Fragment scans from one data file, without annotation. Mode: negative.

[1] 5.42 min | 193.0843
(193.084,100)

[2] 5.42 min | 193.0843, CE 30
(90.931,3), (193.084,100)

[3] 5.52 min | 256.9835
(237.012,3), (239.012,4), (241.008,8), (243.004,3), (245.002,7), (246.998,11), (248.997,4), (250.993,5), (252.989,4), (256.984,100)

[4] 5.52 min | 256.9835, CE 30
(92.993,100), (140.994,26), (208.981,69), (236.976,81)

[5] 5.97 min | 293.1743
(289.179,2), (293.174,100)

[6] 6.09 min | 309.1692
(309.169,100)

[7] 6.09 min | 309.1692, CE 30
(96.860,27), (152.082,38), (209.152,75), (309.169,100)

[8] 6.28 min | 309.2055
(309.205,100)

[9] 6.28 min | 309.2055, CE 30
(197.115,100)

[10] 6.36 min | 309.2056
(309.206,100)

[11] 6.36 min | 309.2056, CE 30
(197.115,100), (291.195,22), (309.205,55)

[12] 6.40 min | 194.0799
(194.080,100)

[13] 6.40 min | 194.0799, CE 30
(179.055,2), (194.080,100)

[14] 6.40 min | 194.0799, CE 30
(179.055,2), (194.079,100)

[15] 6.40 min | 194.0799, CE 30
(96.861,4), (194.079,100)

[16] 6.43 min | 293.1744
(293.175,100)

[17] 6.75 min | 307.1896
(307.190,100)

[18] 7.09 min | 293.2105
(293.211,100)

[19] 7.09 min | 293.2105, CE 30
(293.209,100)

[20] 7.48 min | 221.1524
(221.152,100)

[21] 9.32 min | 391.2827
(391.283,100)

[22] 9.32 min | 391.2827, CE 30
(391.283,100)

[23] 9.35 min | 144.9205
(142.926,3), (144.921,100)

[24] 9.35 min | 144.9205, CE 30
(100.931,18), (115.918,100)

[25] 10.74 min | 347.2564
(347.257,100)

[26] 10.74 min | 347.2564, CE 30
(347.256,100)

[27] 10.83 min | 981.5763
(981.578,100)

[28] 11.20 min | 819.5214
(816.521,3), (817.521,1), (819.523,100)

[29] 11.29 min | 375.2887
(375.252,1), (375.289,100)

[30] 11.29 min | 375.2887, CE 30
(375.288,100)

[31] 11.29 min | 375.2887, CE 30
(96.860,11), (109.027,12), (375.288,100)

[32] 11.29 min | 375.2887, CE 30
(375.287,100)

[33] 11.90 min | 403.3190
(403.319,100)

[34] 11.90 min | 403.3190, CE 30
(96.860,14), (403.319,100)

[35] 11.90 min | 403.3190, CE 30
(96.860,25), (403.319,100)
